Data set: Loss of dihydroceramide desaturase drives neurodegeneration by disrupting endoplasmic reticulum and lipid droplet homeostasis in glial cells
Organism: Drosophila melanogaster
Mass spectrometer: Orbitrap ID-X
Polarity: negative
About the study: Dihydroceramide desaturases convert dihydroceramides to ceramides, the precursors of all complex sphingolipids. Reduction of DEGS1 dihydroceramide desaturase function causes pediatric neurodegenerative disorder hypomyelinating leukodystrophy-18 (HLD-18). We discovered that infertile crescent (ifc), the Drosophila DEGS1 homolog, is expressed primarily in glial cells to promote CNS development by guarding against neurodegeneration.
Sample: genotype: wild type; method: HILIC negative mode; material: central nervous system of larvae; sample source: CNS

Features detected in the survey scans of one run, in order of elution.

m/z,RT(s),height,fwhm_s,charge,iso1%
94.993,479,2.2e3,61,-,-
174.937,481,1.1e4,8,-,-
194.925,481,7.5e3,6,-,-
270.926,481,3.9e3,10,-,-
98.964,481,3.6e3,10,-,-
95.952,481,2.7e3,8,-,-
252.915,481,2.3e3,8,-,-
505.989,483,1.4e4,10,-,-
282.953,483,1.0e4,10,-,-
173.495,483,4.6e3,13,-,-
98.955,483,3.7e3,8,-,-
274.981,483,2.9e3,8,-,-
135.020,483,2.0e3,36,-,-
92.033,483,1.8e3,69,-,-
253.071,485,2.0e4,10,-,-
527.959,485,5.5e3,12,-,-
107.934,485,3.7e3,21,-,-
275.053,485,3.0e3,10,-,-
112.004,485,2.6e3,23,-,-
304.935,485,2.4e3,8,-,-
78.959,487,1.7e4,17,-,-
99.019,487,8.4e3,25,-,-
74.024,487,6.9e3,130,-,-
133.014,487,6.2e3,29,-,-
160.025,487,4.4e3,29,-,-
226.942,487,4.4e3,11,-,-
141.030,487,4.4e3,17,-,-
155.046,487,4.3e3,11,-,-
426.023,487,2.8e3,11,-,-
131.035,487,2.8e3,42,-,-
154.942,487,2.7e3,71,-,-
122.035,487,2.7e3,11,-,-
194.868,487,2.6e3,15,-,-
86.025,487,2.5e3,23,-,-
370.978,487,2.2e3,8,-,-
327.309,487,2.2e3,78,-,-
255.229,489,1.1e4,21,-,-
126.903,489,9.4e3,15,-,-
76.970,489,5.0e3,10,-,-
147.030,489,4.6e3,11,-,-
